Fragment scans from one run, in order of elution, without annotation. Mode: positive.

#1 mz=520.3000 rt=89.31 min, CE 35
184.0806	140
502.3987	999

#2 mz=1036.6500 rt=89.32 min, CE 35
392.3331	248
457.5083	147
571.9132	171
577.8943	189
599.6923	75
647.7119	72
677.4576	230
685.3652	999
747.3810	104
774.4470	208
778.5773	163
808.3378	135
887.6464	180
919.5170	59
923.6941	60
933.4045	235
1018.4194	366
1019.1329	100

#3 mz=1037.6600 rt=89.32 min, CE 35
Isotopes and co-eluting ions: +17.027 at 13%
484.3837	179
520.5910	276
537.3287	312
579.3102	576
658.7523	113
678.3264	325
685.9224	427
686.5555	233
693.0303	102
793.6624	286
795.7438	271
809.4259	175
860.8115	161
865.4835	105
924.5908	86
1000.7268	99
1012.1906	96
1019.5530	999

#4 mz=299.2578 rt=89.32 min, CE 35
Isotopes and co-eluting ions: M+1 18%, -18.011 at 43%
99.9622	245
129.9724	184
150.0474	41
155.9775	176
168.0349	100
189.0767	250
213.2032	80
221.1124	75
239.2953	69
262.9199	129
281.2825	999

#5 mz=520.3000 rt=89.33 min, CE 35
184.0077	160
502.4106	999

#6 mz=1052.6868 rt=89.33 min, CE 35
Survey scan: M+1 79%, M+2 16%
441.3611	187
481.3154	84
520.2912	89
554.2188	115
594.3352	148
667.5814	113
685.5323	830
693.3250	112
725.2716	61
808.2635	62
875.5490	75
885.5125	87
893.5065	130
903.4288	139
921.4541	328
939.4583	149
1016.6824	136
1034.5430	999

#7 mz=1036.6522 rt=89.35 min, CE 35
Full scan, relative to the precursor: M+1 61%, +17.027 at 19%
324.2343	139
499.4970	128
514.2849	157
520.5226	416
578.0297	230
596.3672	384
659.4078	176
677.4694	999
685.6202	951
690.4942	303
792.3975	221
808.6350	330
858.5021	222
877.6852	196
903.7415	164
992.0276	301
1008.8639	736
1018.5051	371

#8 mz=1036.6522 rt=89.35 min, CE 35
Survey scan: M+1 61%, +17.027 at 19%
319.2568	348
360.3262	319
455.8932	203
518.4131	350
520.5270	225
523.7458	157
534.5330	153
582.6371	400
596.6943	168
685.3345	245
793.3723	177
860.7645	150
881.0535	363
904.8893	193
991.8103	248
999.2778	150
1001.2438	166
1019.7837	999

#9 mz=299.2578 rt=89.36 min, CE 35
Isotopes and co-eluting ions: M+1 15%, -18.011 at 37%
138.9930	115
140.0065	87
165.1467	78
169.0411	86
170.9938	88
179.1236	31
185.1175	68
198.9503	73
211.0705	120
221.1958	58
227.0026	31
242.1897	44
245.2930	474
258.1767	32
262.7240	79
271.1562	46
281.3132	999
282.1012	42

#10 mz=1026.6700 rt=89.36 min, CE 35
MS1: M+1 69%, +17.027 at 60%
471.2277	74
533.6104	71
539.5532	91
551.4292	86
554.0673	80
570.6736	208
571.5358	75
572.2831	60
666.3800	80
672.4828	120
686.4987	269
687.4718	199
800.6719	107
909.2480	62
912.8622	93
964.9355	77
989.9669	61
1008.5438	999

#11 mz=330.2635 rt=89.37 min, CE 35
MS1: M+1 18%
105.9430	727
106.9542	157
285.1472	50
312.2214	191
313.2840	999
314.3479	57

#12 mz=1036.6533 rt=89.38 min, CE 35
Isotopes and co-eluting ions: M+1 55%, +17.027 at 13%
415.3342	268
483.4643	195
520.3664	620
526.6164	422
554.4786	192
597.1713	576
616.3168	291
678.4355	377
680.0541	460
685.5746	444
686.5663	999
877.2982	357
878.4471	847
905.6770	314
987.5178	260
1009.7756	269
1019.7373	913
1020.3423	367

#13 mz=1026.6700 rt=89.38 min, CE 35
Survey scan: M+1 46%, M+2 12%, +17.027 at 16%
329.3856	182
360.8697	101
438.2617	344
438.9920	352
507.0692	151
570.3882	264
572.1279	395
581.1590	171
684.1074	219
686.4716	324
687.5971	100
748.6912	312
798.4812	214
816.6017	409
837.9216	99
966.4030	117
980.8601	127
1008.5255	999

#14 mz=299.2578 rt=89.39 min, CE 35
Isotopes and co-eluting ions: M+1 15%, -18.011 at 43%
119.9072	88
140.0954	147
154.1261	156
208.1826	177
221.1943	55
239.2212	88
240.1541	67
257.2134	389
271.1494	137
281.0550	999

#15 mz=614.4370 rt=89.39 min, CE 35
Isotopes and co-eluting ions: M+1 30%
245.2171	849
246.1889	444
324.9171	69
334.3660	70
342.1225	75
370.1471	361
385.9091	114
450.4267	313
477.4091	87
483.1212	272
484.2609	823
517.0835	100
559.0424	106
570.1567	199
572.3949	69
578.9064	80
580.1109	172
597.2499	999

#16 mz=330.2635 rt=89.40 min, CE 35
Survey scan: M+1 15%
105.9259	823
106.9664	271
139.0785	26
208.0985	27
226.0318	34
285.1892	53
313.2977	999
314.2817	65
322.0438	27
325.2816	31

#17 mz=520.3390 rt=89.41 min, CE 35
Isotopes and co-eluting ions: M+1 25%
183.9975	168
185.0495	53
503.4195	999
504.4284	446

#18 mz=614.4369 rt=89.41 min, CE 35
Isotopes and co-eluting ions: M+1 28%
245.1144	750
342.1530	49
352.0481	52
370.2471	654
397.4370	22
413.4899	30
450.3954	23
483.2620	999
596.3937	727

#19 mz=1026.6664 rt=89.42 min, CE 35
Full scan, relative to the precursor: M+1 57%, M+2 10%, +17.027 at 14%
428.5026	149
441.3215	276
523.2659	232
564.7721	363
567.3848	159
572.4302	203
631.2758	252
647.7375	234
662.4135	233
667.2019	477
685.4680	433
687.7273	357
781.6517	225
816.3236	342
908.5188	229
990.7805	259
1007.8892	490
1008.6448	999

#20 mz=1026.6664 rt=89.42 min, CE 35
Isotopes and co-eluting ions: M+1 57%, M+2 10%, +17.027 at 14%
437.4150	275
520.4811	579
555.5784	539
571.2761	382
572.6398	427
666.3658	999
716.5822	621
770.8031	531
784.6619	295
810.2633	340
816.8365	454
922.6212	366
973.8606	410
990.5251	386
991.6993	387
999.7645	626
1008.5435	729
1009.1929	338

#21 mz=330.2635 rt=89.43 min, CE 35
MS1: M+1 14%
105.8818	999
107.0512	112
219.1148	20
226.0464	27
253.0136	42
283.7747	35
285.1862	61
312.1546	88
313.2520	902
321.8086	44

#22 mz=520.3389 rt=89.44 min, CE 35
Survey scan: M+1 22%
184.0160	135
184.9935	36
502.5008	25
503.4718	999
504.5243	381

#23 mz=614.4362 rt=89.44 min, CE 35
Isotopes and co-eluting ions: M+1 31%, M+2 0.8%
240.3033	30
245.1336	999
370.1665	581
412.2994	180
413.3459	48
426.2306	120
440.3839	105
483.2817	804
568.2076	25
595.8074	159
596.4302	391

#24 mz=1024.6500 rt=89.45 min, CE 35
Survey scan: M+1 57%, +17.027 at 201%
437.1593	108
441.2010	99
455.2020	123
552.3730	311
570.4797	552
584.5267	107
665.2546	197
667.3607	96
669.4316	89
683.6215	93
685.0026	77
685.6186	221
782.3922	88
814.5312	125
875.4752	92
895.6866	96
988.5944	88
1006.5076	999

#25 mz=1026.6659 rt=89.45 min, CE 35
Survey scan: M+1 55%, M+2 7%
377.9502	251
502.4921	187
507.3676	203
508.1801	281
519.8026	205
571.3457	423
611.4557	190
631.5389	257
667.3435	999
672.7709	259
679.9434	623
815.6294	365
868.7406	252
896.6854	275
912.2544	254
991.1523	382
1008.8177	588
1009.7046	745

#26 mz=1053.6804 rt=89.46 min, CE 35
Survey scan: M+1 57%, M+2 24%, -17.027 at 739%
441.3076	508
482.0068	241
572.4601	156
594.2871	660
638.2359	140
676.6548	190
685.5621	625
686.4706	731
694.4642	326
825.5128	149
904.5819	285
912.2820	166
922.5968	741
940.4757	270
1017.0160	231
1026.1531	156
1035.4504	999
1036.0781	270

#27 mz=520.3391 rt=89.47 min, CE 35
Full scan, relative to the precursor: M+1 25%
184.0103	175
502.4112	999

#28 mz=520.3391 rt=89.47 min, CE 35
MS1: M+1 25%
183.9867	122
185.0746	36
503.4150	999
504.4841	223

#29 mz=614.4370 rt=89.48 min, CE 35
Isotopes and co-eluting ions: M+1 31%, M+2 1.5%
227.1443	22
245.1413	999
342.1548	41
369.2123	21
370.2958	515
412.2319	275
426.1324	101
429.2050	41
440.3638	194
441.4124	31
457.4608	26
465.2038	27
483.2485	970
596.2358	636
601.8401	24

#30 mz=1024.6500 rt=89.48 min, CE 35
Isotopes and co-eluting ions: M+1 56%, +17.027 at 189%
337.9708	93
409.1783	93
441.4213	98
455.2924	109
524.3848	55
552.3384	110
570.4304	508
647.4265	64
665.2502	122
669.5085	108
685.4645	456
782.3970	65
796.4836	57
813.9958	60
814.6083	170
893.6044	63
988.2695	95
1006.5957	999

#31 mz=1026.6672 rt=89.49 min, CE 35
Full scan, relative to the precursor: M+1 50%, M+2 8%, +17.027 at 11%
454.4784	253
469.5648	397
520.5649	185
521.6802	999
552.3778	83
572.5680	265
580.6366	171
589.8416	140
666.3818	270
667.2354	424
688.6148	861
855.5549	507
962.4200	164
968.0134	364
1009.5457	139

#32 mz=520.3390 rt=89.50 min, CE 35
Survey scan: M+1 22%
184.0640	161
502.4132	999

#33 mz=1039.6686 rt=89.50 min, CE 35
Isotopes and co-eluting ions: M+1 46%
502.4014	277
503.4611	135
520.3832	999
521.3570	428
521.9897	24
534.3896	67
535.5747	25
581.1981	23
623.3204	54
624.3043	57
685.5272	21
686.6271	33
981.3020	49
1021.5532	87
1022.6257	26

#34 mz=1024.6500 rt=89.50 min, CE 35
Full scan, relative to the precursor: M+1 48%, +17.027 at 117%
441.2322	49
455.4444	61
552.2833	152
566.5355	71
570.4443	442
665.2081	103
671.1260	46
681.0681	47
683.3144	92
685.4621	526
762.2823	52
764.4066	41
814.5485	102
875.6688	58
895.5354	46
988.7037	53
1006.3223	999
1006.9695	83

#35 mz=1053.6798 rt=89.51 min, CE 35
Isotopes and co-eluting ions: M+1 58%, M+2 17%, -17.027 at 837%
360.3879	66
456.2910	84
543.3995	172
554.4397	318
594.8871	83
685.5515	444
686.5048	592
693.3895	111
696.1350	61
704.5501	72
710.3981	130
809.4111	61
827.6005	74
904.4943	67
922.8400	177
1017.6218	339
1034.8333	68
1035.6931	999

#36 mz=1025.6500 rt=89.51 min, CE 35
552.1651	311
553.0250	116
570.3660	563
571.4139	190
666.5216	239
669.9874	153
685.3893	147
686.5498	495
698.3866	132
781.6683	90
783.7527	123
797.4154	180
815.5732	96
876.5540	108
904.7205	172
912.4408	96
1006.9382	257
1007.6582	999

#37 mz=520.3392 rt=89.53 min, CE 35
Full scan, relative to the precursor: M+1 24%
184.0063	147
502.5057	999

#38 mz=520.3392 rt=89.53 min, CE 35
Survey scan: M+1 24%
184.0002	179
502.4609	999
503.4246	276

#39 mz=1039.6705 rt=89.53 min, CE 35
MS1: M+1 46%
502.4535	301
503.5215	167
520.4018	999
521.4866	443
534.5096	77
535.5380	49
623.3054	67
624.4445	36
686.6177	45
1021.4404	43
1022.6948	68

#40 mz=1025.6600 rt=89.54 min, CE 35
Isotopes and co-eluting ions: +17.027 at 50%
455.3070	112
552.1050	163
553.4423	74
570.3760	380
571.5062	428
637.2422	85
665.8076	228
670.4191	173
685.1086	88
685.9576	157
686.6287	341
781.5464	120
815.0037	160
815.6584	146
892.8783	100
895.4796	116
989.4948	158
1007.4771	999

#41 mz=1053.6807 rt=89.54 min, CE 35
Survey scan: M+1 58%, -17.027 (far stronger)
509.3340	58
555.4186	61
668.2596	74
677.4311	127
685.4871	288
686.6445	301
687.7288	64
694.3577	153
806.7445	72
825.5818	100
839.9951	65
849.5712	83
894.7386	56
922.1625	88
922.7844	139
1017.5370	187
1035.3815	999
1036.1293	86

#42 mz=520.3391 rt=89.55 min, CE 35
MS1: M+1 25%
184.0180	201
502.4470	999
503.4407	574

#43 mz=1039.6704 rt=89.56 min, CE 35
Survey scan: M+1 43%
502.4257	329
503.6082	128
520.3796	999
521.3675	284
534.4531	97
623.3611	106
624.2820	43
685.4800	56
686.4453	55
981.7338	20
1003.6345	29
1021.5452	90
1022.5732	48

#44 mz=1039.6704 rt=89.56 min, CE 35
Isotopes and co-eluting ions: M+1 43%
443.4080	49
502.3776	134
503.5844	345
504.5551	177
520.3436	765
521.4094	999
522.4410	448
534.5913	63
535.3306	96
566.4625	31
623.3728	85
624.5518	178
625.3923	30
812.8141	53
909.5769	73
911.5242	36
994.6442	43
1022.5918	48

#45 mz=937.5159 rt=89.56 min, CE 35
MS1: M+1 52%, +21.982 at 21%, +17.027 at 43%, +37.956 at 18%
319.3071	99
462.2621	115
524.1079	103
592.4673	108
595.5350	110
611.8882	182
638.7969	108
691.6864	185
815.3058	114
839.7043	114
874.8841	295
887.1567	187
893.8199	135
894.8076	104
902.3434	108
919.6063	999
920.6050	335
921.6481	460

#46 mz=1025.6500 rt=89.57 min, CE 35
322.2162	155
437.0565	133
553.3867	99
571.2948	375
665.3747	245
669.0338	97
672.5684	180
685.4426	406
686.3372	125
744.7010	111
781.9791	149
783.3091	193
797.7920	250
815.2639	191
896.5416	113
908.7750	98
1006.6277	230
1007.7129	999

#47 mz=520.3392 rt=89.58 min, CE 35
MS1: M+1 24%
184.0763	186
502.4453	999
503.5128	433

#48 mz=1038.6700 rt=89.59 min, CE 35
354.1079	43
441.4257	92
466.4717	45
467.3226	51
554.3806	109
580.3917	124
667.5358	113
671.5096	72
679.3755	108
685.5000	999
794.3702	65
810.6042	157
889.5339	71
907.6588	216
925.5660	97
1002.5977	152
1010.5500	44
1020.6058	974

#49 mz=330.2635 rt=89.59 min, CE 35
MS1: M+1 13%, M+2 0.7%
105.8650	696
312.2842	999
313.1803	51

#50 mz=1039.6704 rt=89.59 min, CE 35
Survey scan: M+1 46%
502.3736	135
503.4818	337
504.3885	116
520.3913	710
521.3989	999
522.4463	314
535.3817	53
623.4852	81
624.5126	95
625.4001	43
680.3622	32
686.5050	31
687.6098	40
909.2140	48
981.7916	45
982.8157	30
1022.8401	66
1023.6123	50

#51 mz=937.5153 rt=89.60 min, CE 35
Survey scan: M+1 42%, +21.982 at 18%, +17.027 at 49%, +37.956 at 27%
353.1975	278
374.1964	271
506.1811	341
533.4837	281
535.3362	262
592.3781	186
599.5186	246
728.4975	262
764.5243	736
818.2245	386
849.0164	215
855.6107	262
875.3956	185
878.5621	632
892.9305	999
919.7993	491
920.5059	364
929.8914	806

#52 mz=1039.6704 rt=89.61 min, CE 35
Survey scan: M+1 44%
441.3477	45
467.2510	27
502.4584	337
520.4522	999
534.2609	58
580.2751	44
598.2852	22
623.3655	94
667.5405	48
679.6403	23
685.4893	291
686.4722	97
810.6104	44
889.4937	40
907.5521	92
908.6281	69
1020.5950	306
1021.6448	187

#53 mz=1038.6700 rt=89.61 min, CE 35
441.4137	49
449.2982	47
554.3328	152
562.2407	48
580.2021	156
598.4850	55
679.4053	174
685.5129	979
776.1569	92
794.3706	73
810.6667	80
879.1294	44
889.4846	108
907.5292	263
925.6646	95
992.7458	44
1002.5957	219
1020.6687	999

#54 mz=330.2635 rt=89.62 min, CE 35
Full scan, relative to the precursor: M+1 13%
105.8806	820
213.2194	22
284.2392	58
312.2444	999
313.2732	173

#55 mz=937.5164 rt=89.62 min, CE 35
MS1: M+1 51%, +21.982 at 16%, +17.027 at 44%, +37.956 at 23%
416.8303	140
505.4731	173
520.4468	218
597.5508	328
601.0328	211
623.3917	270
726.3650	222
757.7526	139
816.2873	242
822.8294	224
851.6606	181
854.3582	277
857.5519	168
879.3327	253
884.4099	267
893.8951	139
918.5139	166
920.1366	999

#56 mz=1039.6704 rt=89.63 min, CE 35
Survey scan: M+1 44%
502.5204	203
503.5728	271
504.6812	292
520.3998	999
521.3733	685
522.5143	274
534.3962	125
535.5972	103
624.4613	125
648.3381	58
686.2761	106
687.4490	96
688.3957	92
698.4227	56
864.0060	65
909.5806	54
1022.8184	167
1023.9023	102

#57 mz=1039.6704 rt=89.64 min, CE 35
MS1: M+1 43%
502.5273	280
520.3884	999
534.5762	62
554.3340	41
580.4589	74
623.3273	85
661.4317	41
667.5289	42
679.3266	65
685.4139	593
686.4476	128
811.4725	39
907.4038	127
925.5061	54
980.6289	39
1002.5918	93
1020.6184	520
1021.6985	187

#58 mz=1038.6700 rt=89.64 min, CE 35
354.2077	56
441.3608	122
449.2631	76
467.2944	70
554.4817	91
580.3431	85
661.3002	58
667.1784	54
679.5190	142
685.4662	999
776.4349	47
794.3922	58
810.4232	105
889.6958	57
907.6248	357
925.4637	85
1002.4600	192
1020.6287	907

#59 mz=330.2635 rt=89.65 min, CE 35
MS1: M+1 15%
105.9979	967
212.9164	28
283.2866	21
284.3552	52
312.2440	999
313.2959	95

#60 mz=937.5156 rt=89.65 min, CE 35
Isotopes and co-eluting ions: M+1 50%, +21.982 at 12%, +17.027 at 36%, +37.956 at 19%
541.6493	194
595.7859	320
597.5633	169
607.8477	336
653.1104	225
671.3275	169
675.7034	166
701.5681	341
736.4830	410
741.7123	284
808.5125	456
849.7216	210
850.6584	208
876.0253	171
895.1750	217
920.8513	999
921.5167	254
923.1928	236

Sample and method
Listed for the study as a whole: food metagenome, blank sample
Instrument: LTQ-FT (Thermo Fisher Scientific)
This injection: organism: food metagenome; food: Natto
Data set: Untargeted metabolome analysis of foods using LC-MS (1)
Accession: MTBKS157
